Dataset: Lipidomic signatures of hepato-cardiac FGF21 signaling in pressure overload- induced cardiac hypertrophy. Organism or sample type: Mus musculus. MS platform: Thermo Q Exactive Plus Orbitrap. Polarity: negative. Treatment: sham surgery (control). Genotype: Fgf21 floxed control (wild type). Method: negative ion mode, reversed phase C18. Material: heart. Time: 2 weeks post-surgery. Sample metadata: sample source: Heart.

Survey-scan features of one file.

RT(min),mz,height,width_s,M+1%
14.15,623.0345,6.7e4,23,-
14.15,343.8535,6.6e4,21,-
14.16,781.6149,8.7e4,8,-
14.18,198.9410,1.8e5,110,-
14.19,872.6402,1.8e5,15,46
14.21,1076.7701,1.1e5,4,-
14.21,1033.7493,9.3e4,6,67
14.21,771.6396,7.3e4,4,-
14.22,698.6313,2.6e5,6,50
14.22,760.6084,1.9e5,4,56
14.22,812.6085,1.2e5,5,51
14.22,938.6875,8.3e4,6,-
14.22,431.0329,6.2e4,55,-
14.24,620.6011,1.9e5,4,-
14.24,160.9727,1.8e5,20,-
14.24,774.6028,1.0e5,5,-
14.24,190.8875,7.9e4,65,-
14.24,395.0154,7.2e4,24,-
14.24,207.0043,7.2e4,27,-
14.24,403.0020,6.4e4,41,-
14.24,409.0312,6.3e4,19,-
14.26,826.6347,2.1e5,5,58
14.26,159.9776,1.8e5,60,-
14.26,778.5884,1.8e5,4,-
14.26,176.9971,1.2e5,63,-
14.26,154.9914,8.5e4,56,-
14.26,244.9853,7.4e4,108,-
14.26,397.0111,7.2e4,30,-
14.26,587.0152,6.9e4,42,-
14.26,599.0348,6.8e4,21,-
14.26,545.0430,6.5e4,19,-
14.26,527.0351,6.5e4,53,-
14.26,503.0156,6.4e4,45,-
14.26,477.0185,6.1e4,31,-
14.26,285.0170,6.1e4,34,-
14.27,1052.7708,2.3e5,5,80
14.27,206.9417,1.4e5,106,-
14.27,846.6605,1.0e5,3,-
14.27,358.9955,8.4e4,85,-
14.27,230.9884,7.1e4,87,-
14.27,641.0448,6.2e4,41,-
14.27,633.0374,6.1e4,74,-
14.28,873.6800,1.2e5,3,-
14.28,152.9958,1.0e5,35,-
14.28,307.0027,7.3e4,67,-
14.28,298.9964,7.2e4,218,-
14.29,1057.7499,2.2e5,4,68
14.31,876.6508,9.7e4,4,61
14.31,212.9973,7.1e4,5,-
14.33,714.6092,1.0e5,3,-
14.34,682.5921,2.3e5,4,-
14.34,760.6083,1.1e5,4,50
14.34,684.5880,7.8e4,2,-
14.34,804.6042,7.7e4,2,-
14.35,202.9389,1.9e5,116,-
14.36,862.7127,2.0e5,6,29
14.36,984.7444,1.2e5,5,72
14.42,221.0243,6.4e4,38,-
14.43,694.6374,1.7e5,3,51
14.43,245.0042,6.3e4,10,-
14.43,876.6704,6.2e4,8,-
14.44,212.9973,6.1e4,4,-
14.45,668.6213,2.7e5,4,44
14.45,782.5987,1.0e5,3,-
14.48,339.7885,6.9e4,11,-
14.49,341.8849,8.3e4,15,-
14.49,245.0041,6.7e4,4,-
14.50,706.6368,2.5e5,5,47
14.50,212.9971,6.4e4,3,-
14.51,826.6242,2.4e5,3,51
14.51,820.6142,9.1e4,3,-
14.53,784.6237,1.3e5,6,46
14.53,852.6501,1.1e5,4,-
14.53,748.6080,1.1e5,4,-
14.53,312.1727,6.2e4,16,-
14.54,220.8868,2.1e5,6,-
14.54,814.6347,2.1e5,5,-
14.54,222.8839,1.7e5,8,-
14.54,758.6080,1.4e5,5,-
14.54,217.8379,6.2e4,9,-
14.57,153.8674,2.6e5,7,-
14.57,301.9560,2.4e5,6,-
14.57,341.8581,2.4e5,6,-
14.57,342.8558,2.4e5,6,-
14.57,202.8564,2.2e5,36,-
14.57,172.8291,2.2e5,5,-
14.57,1054.7864,2.2e5,5,75
14.57,219.8748,2.1e5,10,-
14.57,217.9005,2.0e5,4,-
14.57,195.8544,1.8e5,7,-
14.57,155.8645,1.8e5,6,-
14.57,192.9280,1.7e5,128,-
14.57,197.8514,1.7e5,7,-
14.57,167.8333,1.6e5,4,-
14.57,293.1764,1.6e5,7,-
14.57,256.9065,1.5e5,33,-
14.57,220.8325,1.5e5,7,-
14.57,209.8221,1.2e5,8,-
14.57,895.5565,1.1e5,4,-
14.57,581.5272,1.1e5,7,37
14.57,156.8971,1.1e5,4,-
14.57,244.9532,1.0e5,5,-
14.57,172.8309,1.0e5,6,-
14.57,307.9046,1.0e5,10,-
14.57,218.8751,9.6e4,6,-
14.57,210.9160,9.5e4,5,-
14.57,340.8602,9.2e4,6,-
14.57,379.2694,8.7e4,7,-
14.57,194.8525,8.7e4,8,-
14.57,343.8535,8.6e4,6,-
14.57,189.8605,8.6e4,6,-
14.57,260.8993,7.8e4,20,-
14.57,287.9040,7.8e4,21,-
14.57,213.9104,7.3e4,17,-
14.57,229.8612,7.0e4,10,-
14.57,183.9162,6.3e4,19,-
14.57,691.5679,6.3e4,6,-
14.59,171.8842,2.8e5,11,-
14.59,221.8293,1.8e5,10,-
14.59,1035.7652,1.5e5,6,73
14.59,198.9035,1.2e5,30,-
14.59,216.8456,8.9e4,7,-
14.59,226.9088,6.3e4,36,-
14.61,283.7819,9.8e4,18,-
14.61,173.8813,9.0e4,10,-
14.63,402.8815,1.1e5,19,-
14.65,234.8197,8.7e4,26,-
14.65,795.4802,7.1e4,5,-
14.65,212.9974,7.1e4,8,-
14.68,795.9817,6.2e4,6,-
14.70,763.6046,1.2e5,4,66
14.72,887.7244,1.4e5,7,49
14.73,779.5997,2.7e5,6,65
14.73,314.8662,9.5e4,29,-
14.74,201.9400,2.0e5,117,-
14.74,890.6874,1.4e5,8,56
14.74,682.6365,1.2e5,4,42
14.74,597.0558,6.3e4,33,-
14.75,1467.9352,1.4e5,7,91
14.75,916.7035,1.3e5,8,63
14.76,652.6261,9.5e4,3,-
14.77,698.6139,8.7e4,3,-
14.77,720.6525,8.1e4,3,-
14.80,218.9881,1.2e5,14,-
14.80,245.0042,7.9e4,5,-
14.81,762.6241,1.6e5,3,-
14.81,1012.7753,1.5e5,7,64
14.81,212.9974,8.3e4,8,-
14.81,747.6312,7.9e4,7,-
14.81,615.0297,6.3e4,10,-
14.81,307.0027,6.2e4,13,-
14.81,806.6205,6.1e4,4,-
14.82,1028.7704,7.0e4,4,-
14.82,367.0043,6.3e4,23,-
14.83,609.5584,1.3e5,11,41
14.83,1029.7739,8.5e4,4,-
14.83,746.4724,7.9e4,5,90
14.83,1038.7895,7.7e4,9,53
14.83,648.6229,7.5e4,3,-
14.83,985.7488,7.0e4,4,-
14.84,682.6369,1.1e5,4,57
14.85,581.5274,1.3e5,10,-
14.88,473.2833,1.7e5,10,-
14.88,720.6527,1.1e5,3,52
14.90,582.5309,6.2e4,12,-
14.91,1011.7654,6.2e4,10,-
14.93,222.8840,1.4e5,16,-
14.94,1156.7276,6.9e4,3,90
14.95,1393.9186,8.4e4,7,86
14.96,1056.8023,1.9e5,5,68
14.97,1467.9322,1.0e5,3,95
14.97,759.4796,1.0e5,4,68
14.97,326.1884,6.3e4,63,-
14.98,734.4724,1.3e5,5,77
14.99,722.4719,1.5e5,5,99
15.08,1433.9506,1.1e5,5,88
15.09,779.5819,1.4e5,3,57
15.10,879.4601,9.2e4,6,-
15.10,892.7417,6.7e4,3,-
15.11,772.4880,2.0e5,6,77
15.13,1457.9508,8.0e4,5,72
15.16,1483.9655,1.4e5,5,120
15.16,218.9881,8.1e4,10,-
15.16,201.8582,7.1e4,7,-
15.17,735.4800,2.5e5,5,85
15.17,258.9010,8.1e4,7,-
15.17,1040.8072,6.8e4,5,66
15.17,387.0272,6.7e4,11,-
15.17,1443.9327,6.4e4,3,-
15.19,710.4718,2.8e5,4,86
15.22,1013.7795,8.8e4,7,-
15.23,1476.4229,1.4e5,5,121
15.24,1478.4290,8.7e4,5,-
15.28,695.4666,8.7e4,12,-
15.29,1156.3312,6.3e4,3,-
15.32,722.6680,2.3e5,4,49
15.32,152.9945,6.7e4,9,-
15.34,1409.9502,1.2e5,7,110
15.35,1211.3490,8.4e4,3,-
15.38,351.0093,7.8e4,9,-
15.38,367.0041,6.8e4,14,-
15.40,750.4960,7.2e4,10,-
15.40,356.9997,6.2e4,8,-
15.41,212.9102,9.5e4,10,-
15.42,258.9010,1.6e5,7,-
15.42,241.0103,1.1e5,10,-
15.42,218.9880,1.0e5,12,-
15.42,323.0140,9.0e4,7,-
15.42,533.0427,7.8e4,14,-
15.42,483.0093,7.5e4,11,-
15.42,234.8197,6.9e4,8,-
15.43,1461.9818,1.8e5,5,88
15.43,222.8839,1.4e5,11,-
15.43,201.8582,1.1e5,7,-
15.43,481.3330,8.9e4,9,-
15.44,267.0064,7.1e4,5,-
15.44,543.0467,6.2e4,16,-
15.45,437.0235,8.3e4,13,-
15.46,1485.9804,6.2e4,6,86
15.47,463.0228,6.2e4,14,-
15.49,1479.4414,9.5e4,5,-
15.49,724.6838,6.1e4,3,-
15.50,1481.9839,1.3e5,5,87
15.51,1212.8637,1.3e5,2,97
15.51,711.4797,1.3e5,8,108
15.51,1199.8568,7.5e4,3,139
15.52,1478.4391,9.0e4,5,133
15.54,497.0248,6.4e4,21,-
15.55,220.8868,2.5e5,5,-
15.55,222.8838,2.0e5,6,-
15.55,920.7726,8.3e4,4,46
15.55,262.9953,7.3e4,64,-
15.56,473.2831,1.6e5,22,-
15.58,946.7884,1.4e5,4,76
15.58,519.0269,7.2e4,126,-
15.59,749.4953,1.2e5,7,98
15.60,831.4597,1.7e5,6,38
15.60,232.9619,1.4e5,6,-
15.60,833.4756,1.4e5,6,50
15.64,1411.9670,1.0e5,7,98
15.64,1201.3655,1.0e5,3,-
15.64,750.5002,9.6e4,9,89
15.64,1201.8670,6.2e4,3,-
15.65,762.5033,1.0e5,5,84
15.67,1437.9823,2.4e5,7,80
15.67,1198.8803,1.9e5,7,90
15.69,222.8840,2.2e5,7,-
15.69,1224.8952,1.1e5,7,90
15.69,862.6855,1.0e5,5,-
15.69,863.6891,9.0e4,4,-
15.74,1407.9722,2.0e5,5,91
15.74,1433.9876,1.3e5,7,117
15.75,455.0143,7.3e4,13,-
15.75,473.2835,7.2e4,11,-
15.75,1242.9061,7.1e4,8,-
15.75,212.9973,6.8e4,3,-
15.75,245.0040,6.8e4,5,-
15.75,547.0218,6.6e4,82,-
15.75,601.0310,6.2e4,8,-
15.76,1401.9729,1.0e5,9,-
15.76,222.9995,6.5e4,7,-
15.77,200.1186,7.4e4,101,-
15.77,417.0173,7.1e4,8,-
15.78,1457.9851,2.3e5,6,89
15.80,1399.9662,2.7e5,10,86
15.80,1189.8718,1.0e5,2,102
15.80,332.9987,7.0e4,37,-
15.80,1177.3661,6.8e4,4,-
15.83,1457.0131,9.5e4,8,-
15.83,712.4881,6.8e4,9,-
15.87,1484.0020,2.6e5,8,106
15.87,339.0089,6.6e4,115,-
15.89,1461.0040,6.5e4,22,-
15.92,1177.8701,7.2e4,5,149
15.92,1413.9827,6.9e4,7,80
15.93,726.4993,2.0e5,6,44
15.93,724.4875,1.8e5,6,75
15.93,751.5114,1.2e5,4,79
15.93,1165.3668,1.1e5,4,101
15.93,750.5035,7.5e4,6,76
15.93,763.5117,7.1e4,6,-
15.93,737.4957,7.1e4,8,-
15.93,216.8533,6.1e4,10,-
15.94,1439.9980,1.1e5,8,102
15.94,187.9410,1.0e5,21,-
15.94,948.8044,1.0e5,5,86
15.95,723.4809,8.7e4,7,-
15.95,311.1640,7.4e4,13,-
15.96,1466.0130,2.0e5,7,78
15.96,1100.8289,1.7e5,7,73
15.97,1189.8705,7.6e4,5,133
15.98,974.8207,1.3e5,4,66
15.98,215.8455,6.8e4,6,-
15.98,633.0374,6.2e4,102,-
15.98,527.0350,6.1e4,66,-
15.99,163.8392,2.1e5,4,-
15.99,180.8586,1.3e5,7,-
15.99,723.9824,9.5e4,6,-
15.99,198.8637,9.1e4,8,-
15.99,178.8579,8.7e4,8,-
15.99,177.8590,8.3e4,6,-
15.99,747.4808,6.4e4,6,-
15.99,167.8333,6.3e4,5,-
16.00,1226.9114,2.4e5,5,73
16.00,243.8994,1.7e5,5,-
16.00,153.8674,1.6e5,7,-
16.00,165.8363,1.6e5,4,-
16.00,243.9531,1.5e5,6,-
16.00,190.8584,1.2e5,6,-
16.00,161.9125,1.2e5,5,-
16.00,216.8799,9.1e4,6,-
16.00,189.8606,8.9e4,4,-
16.00,170.8322,8.7e4,5,-
16.00,192.8555,8.6e4,5,-
16.00,194.9051,8.4e4,6,-
16.00,245.8949,6.9e4,5,-
16.01,155.8645,1.2e5,7,-
16.04,1409.9873,1.0e5,8,84
16.06,399.0106,6.3e4,48,-
16.07,1436.0029,2.2e5,8,78
16.11,1486.0182,2.0e5,7,71
16.12,224.8811,6.7e4,5,-
16.13,739.5116,1.8e5,4,103
16.13,726.5042,1.4e5,4,85
16.13,713.4960,8.8e4,6,98
16.22,529.0309,6.7e4,90,-
16.22,473.0050,6.1e4,61,-
16.23,180.8586,1.7e5,14,-
16.23,174.8599,9.7e4,15,-
16.23,182.8607,6.6e4,14,-
16.23,215.1284,6.2e4,27,-
16.24,156.9799,2.1e5,125,-
16.24,178.8578,1.3e5,16,-
16.24,713.4960,9.9e4,5,68
16.24,164.8880,9.6e4,9,-
16.24,194.9051,8.0e4,7,-
16.24,738.5037,7.4e4,6,131
16.24,179.8592,7.3e4,12,-
16.24,182.8557,7.0e4,16,-
16.27,162.8413,2.4e5,8,-
16.27,164.8384,2.0e5,7,-
16.27,723.4801,1.7e5,5,61
16.27,172.8309,1.7e5,9,-
16.27,174.8280,1.6e5,7,-
16.27,191.8559,1.6e5,10,-
16.27,724.4866,1.6e5,5,97
16.27,342.8560,1.6e5,8,-
16.27,739.5114,1.5e5,5,97
16.27,200.9393,1.4e5,14,-
16.27,193.8529,1.2e5,10,-
16.27,275.1659,1.1e5,4,-
16.27,340.8602,1.1e5,7,-
16.27,261.9145,1.0e5,8,-
16.27,183.8970,9.8e4,9,-
16.27,173.8681,9.8e4,6,-
16.27,159.0651,9.7e4,21,-
16.27,752.5187,9.0e4,5,89
16.27,197.9624,8.9e4,6,-
16.27,166.8339,8.8e4,6,-
16.27,747.4804,8.1e4,5,-
16.27,159.8927,7.7e4,28,-
16.27,164.8373,7.4e4,9,-
16.27,748.4858,7.1e4,5,-
16.27,699.4980,6.9e4,36,-
16.27,161.8884,6.7e4,8,-
16.27,176.8583,6.4e4,17,-
16.27,175.8651,6.3e4,6,-
16.27,169.8311,6.2e4,4,-
16.27,166.8355,6.2e4,9,-
16.27,194.9235,6.1e4,40,-
16.29,725.9976,1.1e5,7,130
16.29,174.8262,9.1e4,8,-
16.29,196.9008,7.6e4,10,-
16.30,673.4825,1.5e5,143,-
16.30,177.8590,1.2e5,34,-
16.30,198.8964,7.1e4,10,-
16.30,162.9127,6.5e4,11,-
16.31,501.0365,7.3e4,68,-
16.31,315.0080,7.1e4,117,-
16.32,723.4984,7.2e4,99,-
16.32,463.0230,7.1e4,43,-
16.33,976.8360,2.3e5,3,62
16.33,701.4958,1.1e5,3,96
16.35,1438.0182,8.2e4,8,86
16.37,1002.8517,7.2e4,2,67
16.37,333.0187,6.6e4,97,-
16.38,155.8645,2.3e5,41,-
16.40,202.9930,6.8e4,57,-
16.40,902.8202,6.1e4,2,-
16.41,218.9881,1.3e5,61,-
16.43,355.0205,1.1e5,105,-
16.46,1483.0473,8.5e4,13,55
16.47,1457.0317,1.6e5,14,47
16.51,277.8750,2.3e5,73,-
16.51,221.8292,1.1e5,74,-
16.52,902.8201,7.1e4,3,49
16.52,990.8517,6.8e4,3,-
16.52,305.0234,6.5e4,78,-
16.53,186.9979,7.5e4,127,-
16.56,232.8252,6.2e4,12,-
